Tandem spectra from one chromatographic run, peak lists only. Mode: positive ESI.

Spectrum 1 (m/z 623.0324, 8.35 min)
331.9547 (137) 393.9710 (234) 413.9765 (156) 415.9743 (112) 455.9860 (195) 475.9930 (218) 477.9895 (371) 540.0063 (999) 558.0140 (322) 623.0328 (977)

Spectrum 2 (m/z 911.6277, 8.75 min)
244.1348 (61) 300.0600 (68) 335.2230 (70) 477.0072 (60) 486.2224 (60) 525.2051 (60) 547.4757 (62) 587.5449 (70) 655.2675 (62) 911.6268 (999)

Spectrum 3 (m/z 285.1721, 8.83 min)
112.0777 (62) 121.0148 (167) 122.9911 (62) 123.0849 (60) 155.0202 (183) 156.9974 (56) 171.0150 (999) 172.0145 (227) 173.0114 (54) 187.1005 (65)

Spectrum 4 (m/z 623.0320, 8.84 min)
331.9531 (125) 393.9703 (228) 413.9747 (172) 415.9709 (136) 455.9857 (231) 475.9927 (243) 477.9866 (383) 540.0048 (999) 558.0167 (324) 623.0317 (896)

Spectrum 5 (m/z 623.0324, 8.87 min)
331.9535 (142) 393.9695 (264) 413.9757 (162) 415.9710 (147) 455.9871 (180) 475.9924 (245) 477.9885 (382) 540.0054 (937) 558.0164 (355) 623.0298 (999)

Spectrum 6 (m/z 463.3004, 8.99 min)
174.1294 (72) 178.1212 (91) 190.1225 (83) 191.1254 (75) 226.1402 (115) 242.0200 (75) 270.1489 (89) 346.0844 (66) 402.2798 (71) 463.2996 (999)

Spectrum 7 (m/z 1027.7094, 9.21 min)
176.0688 (45) 281.1006 (49) 409.9530 (48) 431.2092 (43) 491.4013 (46) 510.0748 (45) 636.4112 (43) 725.3995 (49) 1027.7076 (999)

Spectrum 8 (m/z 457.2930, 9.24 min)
129.1062 (59) 195.0524 (64) 202.0817 (64) 213.0677 (149) 248.1178 (75) 282.0877 (110) 301.1588 (75) 347.0943 (62) 383.1693 (57) 457.2941 (999)

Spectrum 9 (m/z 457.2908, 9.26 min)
100.0209 (60) 165.0889 (267) 185.0709 (87) 189.1651 (55) 199.0869 (53) 282.0882 (117) 283.1230 (58) 311.2228 (55) 359.3026 (55) 457.2937 (999)

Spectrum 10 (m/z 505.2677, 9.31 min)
123.1176 (84) 124.1143 (218) 136.0525 (999) 137.0567 (93) 138.0508 (310) 230.1517 (48) 294.1637 (46) 336.1810 (42) 462.2785 (43) 486.3233 (42)

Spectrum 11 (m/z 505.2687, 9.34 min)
124.1129 (218) 136.0531 (999) 138.0510 (241) 146.0900 (83) 177.0907 (107) 197.0743 (89) 276.1671 (100) 314.1993 (120) 461.2707 (152) 485.3114 (88)

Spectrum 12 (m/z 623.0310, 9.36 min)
393.9722 (246) 413.9775 (153) 415.9731 (129) 455.9879 (201) 475.9960 (237) 477.9901 (370) 540.0078 (977) 541.0098 (126) 558.0176 (324) 623.0331 (999)

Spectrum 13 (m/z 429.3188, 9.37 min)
123.1190 (51) 125.0721 (58) 133.0641 (42) 137.0691 (45) 155.0195 (47) 171.0136 (125) 177.0954 (42) 249.1541 (49) 311.3037 (51) 429.3173 (999)

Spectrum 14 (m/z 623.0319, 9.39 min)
393.9709 (249) 413.9778 (181) 415.9738 (148) 455.9880 (188) 475.9937 (263) 477.9892 (378) 540.0061 (999) 541.0081 (143) 558.0178 (335) 623.0328 (897)

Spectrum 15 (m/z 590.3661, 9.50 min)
223.0999 (137) 234.1489 (432) 262.1467 (154) 280.1513 (454) 310.3053 (252) 418.2197 (281) 530.3410 (434) 587.5472 (800) 588.5527 (418) 590.3665 (999)

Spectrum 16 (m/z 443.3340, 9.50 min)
105.0751 (26) 133.0632 (45) 185.0749 (25) 209.1194 (31) 213.0682 (55) 264.1118 (25) 266.1297 (112) 267.1432 (25) 310.1195 (122) 443.3334 (999)

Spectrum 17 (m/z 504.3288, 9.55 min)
190.1248 (228) 197.0802 (182) 208.1334 (175) 236.1274 (308) 254.1403 (364) 332.1853 (326) 392.2000 (173) 444.3059 (482) 445.3095 (227) 504.3255 (999)

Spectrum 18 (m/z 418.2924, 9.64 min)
109.1050 (52) 171.1372 (53) 211.1435 (50) 306.1671 (328) 336.2290 (138) 337.2398 (53) 374.1898 (56) 381.2872 (202) 382.2950 (116) 418.2927 (999)

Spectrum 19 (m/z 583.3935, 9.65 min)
175.1346 (141) 313.1960 (135) 335.1980 (190) 367.2178 (169) 389.2576 (157) 409.2703 (154) 421.2575 (619) 422.2618 (131) 558.0136 (216) 583.3930 (999)

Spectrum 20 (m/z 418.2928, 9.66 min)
136.0754 (61) 149.0605 (61) 180.1055 (62) 279.1661 (72) 291.1727 (209) 306.1676 (360) 307.1700 (72) 336.2219 (90) 381.2854 (210) 418.2906 (999)

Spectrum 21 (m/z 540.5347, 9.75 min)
256.2648 (999) 257.2690 (213) 282.2822 (294) 283.2659 (230) 284.2934 (450) 285.2975 (71) 302.3139 (74) 311.2956 (674) 312.2996 (160) 411.1725 (84)

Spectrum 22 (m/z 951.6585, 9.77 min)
115.0732 (24) 157.1264 (24) 215.1669 (28) 294.2108 (22) 327.1349 (25) 619.2217 (25) 951.6617 (999)

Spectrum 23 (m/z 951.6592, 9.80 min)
133.0846 (54) 157.1187 (69) 239.1288 (35) 244.1440 (37) 253.1264 (42) 288.0820 (38) 291.1031 (42) 389.2183 (34) 459.1669 (34) 951.6583 (999)

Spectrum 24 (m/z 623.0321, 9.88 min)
351.9615 (111) 393.9718 (240) 413.9778 (144) 415.9720 (158) 455.9896 (197) 475.9934 (228) 477.9906 (431) 540.0069 (986) 558.0172 (320) 623.0331 (999)

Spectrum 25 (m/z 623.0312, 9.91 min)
393.9701 (182) 413.9760 (122) 415.9715 (124) 455.9880 (155) 475.9922 (187) 477.9880 (348) 540.0054 (905) 541.0088 (123) 558.0164 (292) 623.0316 (999)

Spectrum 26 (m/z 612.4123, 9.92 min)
117.0923 (157) 175.1323 (166) 233.1740 (105) 291.2110 (116) 313.1979 (123) 331.2044 (195) 389.2503 (286) 447.2961 (116) 505.3351 (94) 612.4103 (999)

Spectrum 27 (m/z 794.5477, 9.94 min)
132.1019 (213) 495.2670 (751) 496.2693 (201) 551.3286 (930) 552.3299 (292) 607.3908 (999) 608.3939 (360) 663.4532 (696) 664.4547 (245) 665.4587 (68)

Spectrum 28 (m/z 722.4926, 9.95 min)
439.2022 (143) 495.2682 (732) 496.2697 (236) 551.3297 (756) 552.3306 (260) 607.3887 (553) 608.3942 (195) 663.4510 (271) 664.4518 (131) 685.4349 (999)

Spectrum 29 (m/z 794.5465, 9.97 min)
132.1024 (244) 495.2664 (764) 496.2707 (222) 551.3286 (999) 552.3328 (411) 607.3924 (967) 608.3953 (397) 663.4528 (547) 664.4559 (260) 665.4589 (119)

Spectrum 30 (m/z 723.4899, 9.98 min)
439.2051 (75) 495.2666 (364) 496.2690 (113) 551.3293 (399) 552.3314 (141) 607.3915 (310) 608.3945 (116) 663.4562 (159) 685.4356 (999) 686.4391 (292)

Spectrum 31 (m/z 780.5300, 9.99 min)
118.0855 (191) 439.2025 (110) 495.2656 (658) 496.2683 (222) 551.3267 (999) 552.3312 (361) 607.3899 (905) 608.3886 (351) 663.4520 (436) 664.4547 (240)

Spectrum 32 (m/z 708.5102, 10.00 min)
244.1298 (93) 439.2111 (123) 495.2672 (999) 496.2703 (423) 551.3291 (903) 552.3346 (355) 607.3919 (649) 608.4013 (298) 663.4554 (431) 664.4637 (154)

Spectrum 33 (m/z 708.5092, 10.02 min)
439.2021 (152) 495.2637 (999) 496.2665 (269) 551.3303 (868) 552.3334 (224) 553.3320 (108) 607.3905 (645) 608.3881 (239) 663.4493 (298) 664.4564 (185)

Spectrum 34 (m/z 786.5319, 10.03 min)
122.0954 (77) 124.0387 (42) 124.0871 (999) 125.0796 (195) 495.2684 (111) 496.2693 (50) 551.3281 (129) 607.3889 (121) 608.3913 (79) 663.4547 (48)

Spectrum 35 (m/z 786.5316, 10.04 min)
124.0873 (999) 125.0837 (266) 126.0793 (59) 495.2669 (143) 496.2741 (108) 551.3263 (212) 552.3263 (88) 607.3901 (131) 608.3923 (79) 663.4564 (72)

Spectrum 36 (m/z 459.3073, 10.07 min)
136.0865 (14) 157.0150 (12) 158.0652 (16) 164.9257 (19) 199.0193 (12) 244.1312 (13) 278.1652 (12) 388.2307 (16) 457.3507 (313) 459.3081 (999)

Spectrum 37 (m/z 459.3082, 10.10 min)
97.0308 (18) 105.0714 (11) 132.0995 (14) 145.1038 (11) 187.0795 (13) 189.0620 (11) 197.0294 (14) 335.2605 (11) 457.3488 (454) 459.3085 (999)

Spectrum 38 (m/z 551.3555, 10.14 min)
139.0765 (276) 167.0713 (345) 185.0807 (562) 276.1598 (385) 304.1556 (241) 378.2281 (251) 379.2156 (327) 439.2336 (237) 491.3371 (321) 551.3566 (999)

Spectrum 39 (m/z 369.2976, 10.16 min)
119.0086 (52) 122.1034 (88) 188.0713 (50) 194.1136 (63) 267.0051 (60) 285.0054 (60) 286.0125 (51) 322.2149 (97) 327.1302 (54) 369.2987 (999)

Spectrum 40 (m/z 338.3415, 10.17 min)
107.0871 (80) 135.1167 (60) 137.0598 (49) 193.0926 (51) 195.0904 (130) 224.1278 (999) 225.1295 (126) 294.1696 (89) 336.1921 (43) 336.2562 (362)

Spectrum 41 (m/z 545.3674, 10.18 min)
132.1037 (70) 147.0469 (59) 157.1217 (122) 183.0611 (125) 215.1643 (82) 227.0905 (67) 305.1385 (81) 489.3159 (70) 494.0042 (76) 545.3658 (999)

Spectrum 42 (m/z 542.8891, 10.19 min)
137.0606 (565) 157.1240 (999) 158.1248 (574) 215.1630 (640) 240.1215 (473) 240.1986 (571) 256.2617 (730) 311.2939 (493) 370.2632 (586) 371.2436 (637)

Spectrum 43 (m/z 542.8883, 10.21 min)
157.1235 (999) 177.0859 (487) 215.1661 (855) 258.1332 (473) 370.2568 (670) 371.2362 (573) 429.2771 (332) 482.3805 (615) 527.3622 (312) 540.5359 (355)

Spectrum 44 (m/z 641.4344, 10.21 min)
117.0915 (172) 233.1758 (215) 280.1540 (593) 281.1542 (146) 389.2514 (199) 447.2895 (220) 477.3210 (240) 505.3343 (180) 563.3817 (200) 641.4424 (999)

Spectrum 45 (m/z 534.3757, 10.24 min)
157.1219 (999) 281.2903 (404) 282.2809 (918) 299.3048 (284) 459.2653 (560) 469.3305 (256) 489.2784 (374) 515.3287 (256) 531.4847 (271) 532.4887 (259)

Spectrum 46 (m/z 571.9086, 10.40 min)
117.0924 (256) 157.1224 (999) 215.1697 (330) 241.0726 (669) 331.2148 (316) 389.2443 (211) 469.3244 (212) 568.5726 (425) 569.4349 (604) 569.5675 (327)

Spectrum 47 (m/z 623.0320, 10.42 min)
331.9545 (133) 393.9699 (237) 413.9759 (156) 415.9718 (137) 455.9877 (194) 475.9958 (275) 477.9891 (422) 540.0069 (999) 558.0157 (363) 623.0328 (952)

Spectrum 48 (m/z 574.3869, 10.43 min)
115.0759 (39) 132.1002 (43) 157.1220 (282) 241.0690 (42) 255.1573 (32) 353.2297 (42) 371.2389 (51) 429.2826 (66) 572.0415 (40) 574.3868 (999)

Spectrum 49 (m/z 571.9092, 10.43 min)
157.1232 (999) 158.1270 (190) 177.1163 (151) 215.1661 (340) 295.1967 (149) 371.2426 (165) 411.2668 (166) 487.3358 (185) 568.5684 (195) 569.5684 (202)

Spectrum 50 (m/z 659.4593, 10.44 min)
223.1423 (153) 269.1494 (390) 353.2077 (326) 381.2777 (163) 465.3338 (307) 487.3109 (191) 495.2687 (191) 547.3291 (202) 599.4367 (541) 659.4628 (999)

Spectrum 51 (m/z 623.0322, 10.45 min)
393.9721 (241) 413.9767 (170) 415.9727 (166) 455.9863 (227) 475.9942 (244) 477.9888 (393) 540.0059 (999) 541.0082 (146) 558.0158 (386) 623.0317 (904)

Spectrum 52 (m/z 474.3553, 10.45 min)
109.0995 (24) 153.0553 (25) 197.0828 (26) 250.1040 (54) 362.2302 (322) 363.2336 (78) 432.2017 (34) 471.3621 (58) 472.3697 (32) 474.3541 (999)

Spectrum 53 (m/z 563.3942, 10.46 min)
157.1238 (270) 281.2925 (336) 282.2820 (749) 299.3038 (361) 310.3119 (999) 327.3402 (367) 371.2427 (231) 560.5192 (957) 561.3973 (214) 561.5316 (471)

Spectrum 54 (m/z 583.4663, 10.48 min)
95.0895 (168) 117.0933 (119) 132.1028 (999) 228.1234 (196) 238.1087 (219) 280.1389 (115) 282.2727 (268) 296.1848 (175) 558.0203 (330) 581.3017 (160)

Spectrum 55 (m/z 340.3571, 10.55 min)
134.0947 (238) 149.1373 (75) 266.1817 (70) 267.2027 (81) 279.1671 (76) 294.1706 (126) 296.1516 (72) 296.3301 (89) 338.2851 (785) 340.3559 (999)

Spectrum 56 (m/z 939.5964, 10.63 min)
416.1756 (42) 471.2333 (63) 472.2422 (38) 527.2927 (29) 528.3022 (42) 621.2908 (24) 637.3186 (39) 639.3121 (31) 693.3470 (24) 939.5914 (999)

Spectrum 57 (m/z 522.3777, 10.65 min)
105.0748 (31) 132.1010 (136) 149.0241 (999) 150.0249 (54) 157.0578 (22) 167.0322 (100) 190.0468 (22) 294.1385 (23) 334.0680 (23) 478.2522 (23)

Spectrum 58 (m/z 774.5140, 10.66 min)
260.1656 (100) 288.1535 (181) 290.1655 (104) 306.1719 (97) 334.1610 (131) 714.4842 (282) 715.4906 (257) 716.4961 (72) 772.5076 (78) 774.5143 (999)

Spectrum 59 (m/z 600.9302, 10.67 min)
115.0769 (216) 157.1238 (999) 158.1252 (145) 215.1637 (263) 282.2741 (119) 354.2316 (127) 372.2425 (125) 429.2832 (287) 487.3276 (179) 545.3784 (123)

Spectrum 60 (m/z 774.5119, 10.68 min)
306.1600 (61) 333.1496 (79) 334.1649 (190) 352.1714 (87) 602.3609 (62) 654.4670 (89) 662.3797 (75) 714.4737 (204) 715.4901 (98) 774.5148 (999)

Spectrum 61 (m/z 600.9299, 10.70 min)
117.0920 (174) 157.1237 (999) 206.1422 (173) 215.1642 (424) 273.2081 (143) 295.1869 (160) 353.2256 (144) 371.2338 (195) 429.2801 (241) 545.3688 (124)

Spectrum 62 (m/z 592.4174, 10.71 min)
157.1227 (776) 215.1670 (457) 233.1724 (352) 310.3117 (999) 327.3366 (822) 353.2291 (270) 371.2372 (363) 429.2773 (310) 479.2656 (403) 481.2743 (453)

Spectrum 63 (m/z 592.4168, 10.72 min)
157.1226 (557) 213.0761 (999) 214.0791 (192) 310.3131 (763) 327.3343 (268) 371.2376 (178) 429.2813 (207) 479.2481 (216) 481.2737 (216) 533.3719 (204)

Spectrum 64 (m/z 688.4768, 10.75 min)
216.1340 (104) 234.1494 (84) 244.1324 (71) 308.1487 (222) 516.3276 (197) 576.3480 (140) 628.4532 (204) 629.4647 (132) 686.4486 (232) 688.4730 (999)

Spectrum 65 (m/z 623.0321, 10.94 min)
331.9539 (132) 393.9695 (251) 413.9787 (177) 415.9727 (148) 455.9873 (197) 475.9904 (192) 477.9873 (426) 540.0060 (999) 558.0172 (312) 623.0322 (992)

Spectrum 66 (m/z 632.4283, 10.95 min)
97.1047 (81) 115.0777 (144) 157.1225 (608) 158.1268 (95) 215.1646 (166) 225.0614 (113) 429.2860 (138) 477.4057 (72) 487.3266 (81) 632.4283 (999)

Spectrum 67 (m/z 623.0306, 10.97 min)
331.9531 (137) 393.9684 (224) 415.9722 (124) 455.9892 (210) 475.9931 (195) 477.9894 (431) 540.0069 (940) 541.0084 (126) 558.0176 (307) 623.0328 (999)

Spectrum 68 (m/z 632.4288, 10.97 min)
157.1221 (248) 215.1668 (59) 233.1772 (45) 235.1595 (33) 371.2431 (42) 429.2782 (51) 487.3222 (33) 527.3573 (34) 621.4211 (33) 632.4290 (999)

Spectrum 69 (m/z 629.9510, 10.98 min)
115.0722 (138) 157.1226 (999) 158.1260 (140) 215.1631 (317) 233.1769 (106) 235.1621 (132) 371.2364 (118) 429.2835 (170) 469.3171 (135) 563.3713 (107)

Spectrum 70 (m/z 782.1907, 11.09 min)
167.0592 (193) 223.0658 (265) 224.0618 (222) 299.0596 (376) 301.0583 (203) 355.0689 (250) 356.0794 (191) 357.0721 (412) 358.0711 (185) 782.1901 (999)

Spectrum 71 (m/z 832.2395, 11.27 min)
167.0554 (455) 239.0951 (619) 285.0078 (199) 299.0634 (911) 300.0640 (218) 355.0720 (999) 356.0694 (338) 359.0282 (378) 415.0404 (207) 429.1001 (159)

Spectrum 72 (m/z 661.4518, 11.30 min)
157.1225 (318) 206.1389 (47) 215.1653 (84) 235.1590 (34) 372.2527 (45) 489.3559 (37) 545.3600 (37) 659.4472 (41) 659.5024 (76) 661.4532 (999)

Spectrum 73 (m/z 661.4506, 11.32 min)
115.0768 (40) 157.1223 (166) 177.1213 (30) 206.1408 (24) 215.1634 (53) 295.1871 (30) 371.2453 (26) 429.2794 (24) 659.5113 (69) 661.4526 (999)

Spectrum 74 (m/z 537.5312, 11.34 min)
151.1452 (37) 255.0462 (36) 281.2896 (70) 282.2782 (999) 283.2797 (282) 283.3184 (38) 293.1789 (40) 299.3030 (121) 448.2479 (39) 534.4137 (36)

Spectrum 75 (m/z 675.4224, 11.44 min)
179.0685 (56) 237.0452 (48) 263.1219 (50) 311.1028 (52) 461.2392 (49) 462.3330 (48) 617.5087 (55) 672.5015 (69) 675.4272 (999)

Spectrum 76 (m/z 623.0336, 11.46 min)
393.9714 (225) 413.9766 (173) 415.9724 (122) 455.9864 (204) 475.9939 (320) 477.9924 (370) 540.0081 (999) 541.0051 (170) 558.0162 (312) 623.0302 (904)

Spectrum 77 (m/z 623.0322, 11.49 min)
289.9501 (124) 393.9650 (177) 413.9757 (131) 415.9695 (143) 455.9933 (233) 475.9985 (198) 477.9907 (467) 540.0037 (989) 558.0173 (489) 623.0319 (999)

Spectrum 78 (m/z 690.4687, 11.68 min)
157.1222 (156) 215.1645 (135) 233.1785 (58) 235.1609 (55) 273.2102 (64) 411.2723 (40) 429.2837 (64) 687.4860 (46) 688.5217 (42) 690.4739 (999)

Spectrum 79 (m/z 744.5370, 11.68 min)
183.0459 (63) 290.1338 (58) 308.1519 (154) 326.1568 (71) 439.1573 (62) 460.2682 (84) 572.3862 (156) 684.5103 (172) 742.5223 (95) 744.5410 (999)

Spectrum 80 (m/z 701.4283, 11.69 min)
150.0586 (53) 191.1432 (51) 193.0052 (46) 203.1727 (48) 241.1491 (49) 360.1071 (48) 698.5944 (77) 699.4194 (377) 701.4329 (999)

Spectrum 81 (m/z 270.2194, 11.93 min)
126.0907 (85) 140.1046 (88) 167.1202 (157) 168.1018 (513) 169.0859 (260) 179.1153 (82) 207.1524 (207) 225.1596 (999) 226.1442 (323) 270.2159 (136)

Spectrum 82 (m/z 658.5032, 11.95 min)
229.0437 (48) 416.2720 (54) 432.2328 (96) 434.2580 (100) 546.3753 (310) 547.3900 (86) 656.4830 (160) 658.5007 (999)

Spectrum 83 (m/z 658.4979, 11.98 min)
140.0632 (44) 177.0876 (60) 418.1169 (45) 434.2501 (174) 544.3765 (47) 546.3738 (173) 547.3799 (85) 656.4838 (81) 656.5095 (98) 658.5070 (999)

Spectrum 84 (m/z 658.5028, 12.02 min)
141.0978 (59) 277.0612 (41) 434.2470 (100) 520.3019 (38) 546.3779 (279) 547.3835 (66) 613.5867 (43) 633.3032 (40) 658.5007 (999)

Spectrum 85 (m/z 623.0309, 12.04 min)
353.9510 (137) 413.9756 (185) 455.9889 (336) 457.9874 (139) 475.9866 (502) 477.9934 (461) 478.9868 (159) 540.0067 (999) 558.0181 (232) 623.0361 (793)

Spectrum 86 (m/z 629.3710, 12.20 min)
95.0523 (75) 176.0678 (70) 210.0522 (63) 219.0997 (60) 230.0727 (76) 230.1536 (60) 243.1024 (66) 326.1516 (60) 585.5397 (65) 629.3717 (999)

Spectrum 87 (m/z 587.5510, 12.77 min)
103.0133 (51) 129.0997 (65) 164.0330 (55) 213.0572 (53) 275.1357 (63) 318.2179 (54) 345.1522 (74) 587.5475 (999)

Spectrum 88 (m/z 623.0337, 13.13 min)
393.9723 (214) 413.9778 (135) 415.9738 (172) 455.9896 (217) 475.9939 (262) 477.9910 (405) 540.0076 (999) 541.0086 (138) 558.0158 (336) 623.0353 (883)

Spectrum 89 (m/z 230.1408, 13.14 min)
104.9526 (81) 107.0612 (240) 124.0879 (512) 132.9575 (92) 148.0866 (600) 149.0823 (314) 182.9268 (72) 189.1095 (102) 228.1276 (75) 230.1413 (999)

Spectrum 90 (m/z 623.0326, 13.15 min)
331.9557 (146) 393.9734 (238) 415.9728 (182) 455.9864 (265) 475.9930 (190) 477.9923 (336) 540.0079 (982) 541.0081 (141) 558.0173 (404) 623.0323 (999)

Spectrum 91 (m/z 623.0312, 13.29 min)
331.9541 (133) 393.9720 (194) 413.9767 (138) 415.9735 (136) 455.9882 (195) 475.9945 (223) 477.9907 (366) 540.0081 (999) 558.0201 (312) 623.0339 (955)

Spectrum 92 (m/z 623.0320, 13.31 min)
393.9716 (237) 413.9770 (158) 415.9737 (154) 455.9884 (201) 475.9931 (215) 477.9887 (407) 540.0060 (999) 541.0093 (111) 558.0150 (334) 623.0323 (910)

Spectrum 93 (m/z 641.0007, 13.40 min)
136.0084 (190) 507.8144 (159) 518.0034 (227) 519.6794 (166) 540.0118 (210) 595.3127 (160) 602.0228 (999) 603.0234 (225) 622.0260 (352) 640.9935 (159)

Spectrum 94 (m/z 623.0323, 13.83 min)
393.9715 (185) 413.9772 (144) 415.9721 (130) 455.9865 (187) 475.9935 (251) 477.9896 (364) 540.0060 (999) 541.0084 (118) 558.0163 (322) 623.0316 (956)

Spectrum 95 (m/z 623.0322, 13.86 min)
393.9703 (217) 413.9766 (161) 415.9740 (142) 455.9872 (196) 475.9930 (235) 477.9894 (414) 540.0060 (987) 541.0096 (125) 558.0165 (340) 623.0325 (999)

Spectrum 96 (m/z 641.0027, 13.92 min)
207.1163 (128) 225.1981 (142) 308.0387 (114) 350.9688 (127) 411.3985 (113) 414.8254 (119) 539.9830 (110) 602.0205 (999) 603.0320 (168) 622.0305 (343)

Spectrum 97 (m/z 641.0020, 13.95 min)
152.0563 (327) 184.9384 (250) 303.9710 (225) 377.9055 (228) 478.9945 (282) 517.9911 (212) 602.0271 (999)

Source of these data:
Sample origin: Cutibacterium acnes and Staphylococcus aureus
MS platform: maXis
Study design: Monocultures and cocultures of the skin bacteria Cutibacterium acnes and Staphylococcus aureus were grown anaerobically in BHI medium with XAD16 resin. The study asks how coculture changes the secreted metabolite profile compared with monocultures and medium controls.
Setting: anaerobic
Treatment: coculture
Strain: KPA171202 and JE2
Method: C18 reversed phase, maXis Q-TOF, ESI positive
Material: culture XAD16 extract
Extract: methanol-water (4:1)
Medium: BHI with XAD16
Dataset: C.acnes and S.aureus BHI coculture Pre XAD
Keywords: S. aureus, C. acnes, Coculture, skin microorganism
